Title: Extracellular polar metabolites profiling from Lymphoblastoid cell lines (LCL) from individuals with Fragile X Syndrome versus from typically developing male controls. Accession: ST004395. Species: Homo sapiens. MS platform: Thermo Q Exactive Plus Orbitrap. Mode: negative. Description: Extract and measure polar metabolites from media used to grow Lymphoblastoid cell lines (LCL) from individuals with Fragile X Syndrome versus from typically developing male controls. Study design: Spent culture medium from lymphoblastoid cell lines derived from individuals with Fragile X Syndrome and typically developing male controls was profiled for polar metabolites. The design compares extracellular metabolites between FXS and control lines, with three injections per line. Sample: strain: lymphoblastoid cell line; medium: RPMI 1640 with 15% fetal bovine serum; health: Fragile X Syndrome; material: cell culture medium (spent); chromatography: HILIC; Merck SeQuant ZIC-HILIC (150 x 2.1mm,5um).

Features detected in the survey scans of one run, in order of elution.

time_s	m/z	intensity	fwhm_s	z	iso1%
599	213.089	1.3e5	10	-	-
599	156.056	1.3e5	7	-	-
599	201.078	1.3e5	22	-	-
599	183.067	1.3e5	22	-	-
599	185.082	1.3e5	20	-	-
599	200.057	1.2e5	9	-	-
599	164.046	1.2e5	19	-	-
599	196.062	1.2e5	17	-	-
599	135.055	1.2e5	20	-	-
599	174.066	1.1e5	20	-	-
599	200.093	1.0e5	20	-	-
599	211.073	1.0e5	14	-	-
599	199.062	1.0e5	10	-	-
599	212.094	9.9e4	20	-	-
599	89.013	9.6e4	14	-	-
599	188.057	9.5e4	22	-	-
599	178.061	9.3e4	22	-	-
599	166.061	9.3e4	22	-	-
599	142.040	9.1e4	7	-	-
599	158.071	9.0e4	19	-	-
599	237.089	8.9e4	9	-	-
599	204.088	8.8e4	17	-	-
599	158.035	8.8e4	19	-	-
599	191.093	8.7e4	20	-	-
599	155.035	8.2e4	19	-	-
599	241.084	7.6e4	9	-	-
599	176.046	7.6e4	9	-	-
599	229.084	7.4e4	13	-	-
599	164.082	7.3e4	10	-	-
599	135.030	7.1e4	7	-	-
599	151.050	7.1e4	70	-	-
599	224.094	6.9e4	6	-	-
599	135.066	6.9e4	22	-	-
599	185.046	6.5e4	14	-	-
599	217.073	6.4e4	7	-	-
599	227.104	6.2e4	5	-	-
599	193.072	6.1e4	30	-	-
599	162.030	6.0e4	19	-	-
599	170.046	5.8e4	20	-	-
599	117.045	5.6e4	9	-	-
599	135.019	5.5e4	7	-	-
599	215.093	5.1e4	10	-	-
599	188.093	5.0e4	19	-	-
599	232.084	5.0e4	19	-	-
599	115.029	5.0e4	7	-	-
599	219.088	4.9e4	12	-	-
599	115.050	4.3e4	22	-	-
599	192.077	4.3e4	12	-	-
599	218.068	4.2e4	19	-	-
599	201.089	4.1e4	14	-	-
599	230.068	4.1e4	10	-	-
599	243.100	7.3e4	7	-	-
599	239.105	7.3e4	4	-	-
599	226.073	6.5e4	10	-	-
599	240.089	5.1e4	19	-	-
599	253.084	4.4e4	9	-	-
600	92.024	4.1e5	64	-	-
600	163.062	4.0e5	30	-	-
600	147.067	3.2e5	20	-	-
600	150.066	3.0e5	22	-	-
600	172.062	2.3e5	20	-	-
600	189.077	2.3e5	20	-	-
600	177.077	1.7e5	29	-	-
600	146.071	1.5e5	22	-	-
600	158.046	1.5e5	19	-	-
600	173.082	1.5e5	22	-	-
600	190.073	1.3e5	22	-	-
600	228.089	1.2e5	14	-	-
600	119.060	1.1e5	20	-	-
600	152.045	1.1e5	30	-	-
600	161.082	1.0e5	20	-	-
600	108.055	1.0e5	33	-	-
600	169.051	9.4e4	14	-	-
600	174.078	9.0e4	7	-	-
600	203.093	8.6e4	20	-	-
600	191.057	8.4e4	29	-	-
600	162.078	7.9e4	19	-	-
600	96.055	7.7e4	19	-	-
600	205.072	7.1e4	17	-	-
600	151.061	7.0e4	7	-	-
600	178.050	6.8e4	27	-	-
600	182.046	6.5e4	20	-	-
600	199.073	6.5e4	22	-	-
600	165.077	6.1e4	17	-	-
600	271.094	6.1e4	10	-	-
600	143.035	6.0e4	12	-	-
600	176.082	5.9e4	20	-	-
600	242.104	5.2e4	18	-	-
600	190.061	5.0e4	17	-	-
600	176.057	5.0e4	13	-	-
600	126.030	4.9e4	28	-	-
600	149.035	4.8e4	19	-	-
600	141.066	4.7e4	30	-	-
600	267.100	4.5e4	14	-	-
600	252.100	4.4e4	19	-	-
600	226.109	4.0e4	4	-	-
602	221.030	8.4e4	16	-	-
603	274.872	3.5e5	38	-	-
603	303.120	1.0e5	12	1	16
603	275.872	5.0e4	43	-	-
605	456.847	5.7e4	51	-	-
605	250.856	5.3e4	66	-	-
605	88.003	4.1e4	23	-	-
606	107.024	2.7e5	30	-	-
606	147.030	9.9e4	16	-	-
606	223.073	6.9e4	6	-	-
606	76.003	6.3e4	6	-	-
606	132.039	5.8e4	17	-	-
606	158.054	5.0e4	6	-	-
606	244.084	4.4e4	7	-	-
608	136.050	4.0e5	19	-	-
608	108.019	2.5e5	20	-	-
608	93.008	2.3e5	19	-	-
608	110.035	1.8e5	52	-	-
608	120.019	9.6e4	20	-	-
608	134.071	9.1e4	30	-	-
608	135.030	7.9e4	9	-	-
608	140.045	7.0e4	14	-	-
608	172.051	5.8e4	14	-	-
608	352.850	5.5e4	32	-	-
608	148.062	4.8e4	16	-	-
609	94.003	1.2e5	9	-	-
609	98.035	6.0e4	17	-	-
609	180.077	4.1e4	17	-	-
610	213.984	4.2e4	14	-	-
611	293.136	1.1e5	13	-	-
611	289.115	6.8e4	10	1	13
612	335.157	5.8e4	16	-	-
612	143.035	4.8e4	20	-	-
612	170.996	4.2e4	19	-	-
616	259.022	5.2e4	12	-	-
616	230.997	5.2e4	16	-	-
618	238.910	5.8e4	44	-	-
619	81.044	2.3e5	7	-	-
621	201.964	1.0e5	17	-	-
621	170.899	4.7e4	36	-	-
622	275.089	9.2e4	11	1	15
622	295.831	6.0e4	39	-	-
622	368.059	5.9e4	13	1	13
624	118.997	1.4e5	15	-	-
625	440.133	2.3e5	12	1	21
625	219.562	1.7e5	13	-	-
625	259.013	4.7e4	13	-	-
626	91.029	3.8e5	7	-	-
626	274.881	4.1e4	29	-	-
628	220.899	9.1e4	45	-	-
629	196.062	9.9e4	28	-	-
629	205.072	8.2e4	26	-	-
629	169.051	8.2e4	19	-	-
629	146.054	7.2e4	28	-	-
629	155.035	7.0e4	19	-	-
629	241.084	6.9e4	7	-	-
629	199.073	6.8e4	29	-	-
629	164.071	6.5e4	16	-	-
629	230.104	6.5e4	7	-	-
629	182.046	6.0e4	18	-	-
629	255.100	6.0e4	8	-	-
629	135.066	5.7e4	20	-	-
629	172.051	5.6e4	28	-	-
629	203.057	5.4e4	29	-	-
629	162.959	5.2e4	18	-	-
629	115.029	4.9e4	20	-	-
629	190.061	4.8e4	18	-	-
629	176.082	4.7e4	20	-	-
629	217.072	4.7e4	31	-	-
629	212.057	4.6e4	20	-	-
629	172.070	4.2e4	16	-	-
631	273.883	8.7e4	35	-	-
631	172.957	4.7e4	38	-	-
632	146.045	2.6e5	13	-	-
632	158.035	8.1e4	28	-	-
632	190.035	7.5e4	13	-	-
632	139.039	7.4e4	13	-	-
632	170.046	7.3e4	18	-	-
632	226.073	7.2e4	15	-	-
632	176.057	5.8e4	23	-	-
632	185.046	5.4e4	18	-	-
632	253.084	4.5e4	10	-	-
632	149.054	4.4e4	12	-	-
632	215.093	4.4e4	15	-	-
632	218.068	4.2e4	18	-	-
634	153.030	4.3e4	48	-	-
634	665.215	4.0e4	20	-	-
635	272.883	4.0e5	36	-	-
635	192.911	1.4e5	39	-	-
635	161.913	1.3e5	38	-	-
635	158.943	1.1e5	41	-	-
635	260.892	7.4e4	33	-	-
635	181.946	4.2e4	20	-	-
637	117.927	3.9e5	79	-	-
637	196.902	1.0e5	61	-	-
637	146.965	7.8e4	28	-	-
637	187.024	6.4e4	13	-	-
637	302.147	6.2e4	12	1	9
637	224.915	6.1e4	32	-	-
637	74.992	5.7e4	67	-	-
637	350.861	4.8e4	28	1	33
637	82.953	4.6e4	67	-	-
638	201.135	1.0e5	18	-	-
638	107.036	5.5e4	6	-	-
638	162.030	4.4e4	19	-	-
640	81.044	3.0e5	28	-	-
640	205.035	1.2e5	18	-	-
640	110.043	5.9e4	28	-	-
640	143.034	5.8e4	12	-	-
640	177.041	5.4e4	16	-	-
640	137.046	4.8e4	18	-	-
640	72.008	4.5e4	87	-	-
640	171.910	4.5e4	10	-	-
641	115.919	6.8e4	31	-	-
643	216.853	3.0e5	45	-	-
643	217.853	6.9e4	45	-	-
643	336.878	5.5e4	6	-	-
644	294.831	2.0e5	41	-	-
644	216.918	1.5e5	10	-	-
644	238.901	4.7e4	8	-	-
644	240.871	4.1e4	32	-	-
644	296.820	2.3e5	6	1	18
644	287.008	6.2e4	9	-	-
645	88.987	2.9e5	15	-	-
645	194.936	1.6e5	9	-	-
645	336.868	7.2e4	6	-	-
645	158.934	7.0e4	9	-	-
647	250.837	1.1e5	20	-	-
647	79.956	9.0e4	7	-	-
647	132.019	8.4e4	7	-	-
647	203.093	8.0e4	29	-	-
647	168.980	7.6e4	13	-	-
647	135.019	7.3e4	9	-	-
647	143.035	5.5e4	10	-	-
647	251.867	4.7e4	8	-	-
647	220.083	4.2e4	10	-	-
647	140.034	4.2e4	17	-	-
647	242.104	5.3e4	4	-	-
648	197.885	3.0e5	19	-	-
648	268.997	2.8e5	15	1	11
648	338.854	6.4e4	17	-	-
648	177.041	4.6e4	9	-	-
650	118.941	4.0e5	10	-	-
650	79.956	2.3e5	4	-	-
650	194.890	1.4e5	19	-	-
650	135.030	8.6e4	28	-	-
650	198.880	7.8e4	17	-	-
650	147.030	7.0e4	9	-	-
650	135.066	6.4e4	7	-	-
650	180.882	5.1e4	15	-	-
650	178.843	4.4e4	13	-	-
651	179.882	3.8e5	16	-	-
651	260.839	3.6e5	16	1	11
651	276.842	2.8e5	13	-	-
651	261.835	2.8e5	14	-	-
651	129.018	2.7e5	6	-	-
651	227.068	4.5e4	4	-	-
651	146.024	4.5e4	17	-	-
651	412.844	4.3e4	13	-	-
651	198.884	4.3e4	16	-	-
651	251.105	4.2e4	9	-	-
653	115.075	2.3e5	259	-	-
653	143.915	1.2e5	48	-	-
653	194.936	1.1e5	16	-	-
653	170.889	6.2e4	20	-	-
653	194.917	6.2e4	10	-	-
653	576.758	5.2e4	17	-	-
654	257.845	1.8e5	13	-	-
654	195.926	1.6e5	15	-	-
654	348.815	7.8e4	16	-	-
654	236.883	6.0e4	11	-	-
654	468.764	4.4e4	16	-	-
656	97.958	4.1e5	15	-	-
656	174.936	3.7e5	19	-	-
656	79.956	2.4e5	7	-	-
656	176.916	2.1e5	15	-	-
656	218.905	1.4e5	20	-	-
656	137.023	9.7e4	17	-	-
656	314.877	8.3e4	13	-	-
656	232.883	5.5e4	19	-	-
657	81.044	2.9e5	38	-	-
657	152.045	9.1e4	6	-	-
657	314.864	7.9e4	15	-	-
657	277.842	4.2e4	13	-	-
659	82.040	2.8e5	96	-	-
659	91.021	2.1e5	204	-	-
659	138.066	1.5e5	7	-	-
659	158.046	1.4e5	6	-	-
659	205.072	8.0e4	6	-	-
659	232.084	6.4e4	3	-	-
659	164.115	5.6e4	47	-	-
659	176.057	5.3e4	34	-	-
659	94.040	5.0e4	6	-	-
659	97.028	4.9e4	35	-	-
659	132.029	4.8e4	15	-	-
659	74.992	4.8e4	13	-	-
659	350.810	4.4e4	15	-	-
659	153.030	4.3e4	34	-	-
659	136.939	4.1e4	13	-	-
659	181.071	4.0e4	22	-	-
660	336.859	3.8e5	17	-	-
660	456.808	1.7e5	17	-	-
660	353.899	1.4e5	9	1	17
661	184.954	7.9e4	9	-	-
661	238.891	6.2e4	7	-	-
661	360.061	5.1e4	13	-	-
661	290.945	4.2e4	5	-	-
663	87.007	2.7e5	19	-	-
663	174.012	1.3e5	13	-	-
663	304.068	1.1e5	10	1	18
663	294.993	9.9e4	9	1	4
663	158.934	9.3e4	9	-	-
663	197.894	4.2e4	7	-	-
663	336.868	5.2e4	6	-	-
664	135.894	3.6e5	6	-	-
664	146.045	1.4e5	10	-	-
664	216.918	1.3e5	9	-	-
664	238.901	4.3e4	7	-	-
666	150.030	9.4e4	26	-	-
666	170.046	4.9e4	26	-	-
669	214.073	1.2e5	34	-	-
669	225.089	1.0e5	3	-	-
669	174.078	1.0e5	32	-	-
669	160.062	1.0e5	26	-	-
669	162.959	9.1e4	9	-	-
669	191.057	8.2e4	28	-	-
669	200.057	8.1e4	28	-	-
669	203.093	8.1e4	28	-	-
669	211.073	7.8e4	28	-	-
669	147.030	7.2e4	19	-	-
669	107.036	7.1e4	13	-	-
669	175.024	6.8e4	13	-	-
669	143.035	6.5e4	19	-	-
669	193.072	6.0e4	9	-	-
669	98.035	5.6e4	39	-	-
669	196.902	5.5e4	25	-	-
669	177.041	5.3e4	25	-	-
669	149.035	5.0e4	20	-	-
669	118.003	5.0e4	32	-	-
669	189.041	4.3e4	9	-	-
669	230.068	4.1e4	3	-	-
670	158.943	8.6e4	22	-	-
670	118.950	6.9e4	25	-	-
670	260.892	4.6e4	15	-	-
670	194.946	4.1e4	42	-	-
673	117.927	3.0e5	10	-	-
673	149.046	1.9e5	34	-	-
673	158.035	7.0e4	28	-	-
673	174.946	6.1e4	50	-	-
673	220.899	4.9e4	13	-	-
673	100.003	4.2e4	50	-	-
673	198.917	4.2e4	35	-	-
675	216.928	1.2e5	63	-	-
675	224.915	6.4e4	18	-	-
675	176.935	5.0e4	39	-	-
675	137.046	4.6e4	16	-	-
676	200.093	8.5e4	28	-	-
676	169.051	7.8e4	19	-	-
676	142.040	7.0e4	23	-	-
676	226.073	6.5e4	3	-	-
676	140.045	6.1e4	26	-	-
678	96.976	9.5e4	70	-	-
678	132.019	5.9e4	26	-	-
678	83.012	4.8e4	83	-	-
678	244.997	4.3e4	9	-	-
682	272.078	6.0e4	63	1	10
683	89.013	6.4e4	16	-	-
683	158.071	6.4e4	9	-	-
683	172.051	4.7e4	7	-	-
683	107.036	4.3e4	13	-	-
685	91.021	2.1e5	37	-	-
686	143.107	2.7e5	236	-	-
686	199.133	4.1e4	22	-	-
688	128.071	5.2e4	37	-	-
688	238.128	4.5e4	56	-	-
688	131.075	4.4e4	17	-	-
689	405.113	5.5e4	16	-	-
691	273.024	7.9e4	24	-	-
691	205.012	5.0e4	19	-	-
691	251.041	2.5e5	21	1	7
692	171.074	1.3e5	20	-	-
692	290.088	1.0e5	54	-	-
692	220.101	1.0e5	58	-	-
692	131.077	6.6e4	13	-	-
692	371.000	5.9e4	21	-	-
692	325.147	4.3e4	12	-	-
694	96.976	1.1e5	10	-	-
695	285.155	2.4e5	21	1	15
695	132.078	1.1e5	16	-	-
695	145.061	8.8e4	39	-	-
695	319.092	6.5e4	16	-	-
695	115.919	5.3e4	28	-	-
695	277.039	6.2e4	19	1	4
696	216.060	1.3e5	25	-	-
696	100.932	4.2e4	22	-	-
701	147.029	1.6e5	13	-	-
701	131.089	7.8e4	20	-	-
705	175.062	2.4e5	15	-	-
705	129.018	1.5e5	18	-	-
705	123.019	1.1e5	102	-	-
705	214.073	8.3e4	15	-	-
705	191.057	8.2e4	15	-	-
705	176.046	6.4e4	12	-	-
705	146.054	6.4e4	15	-	-
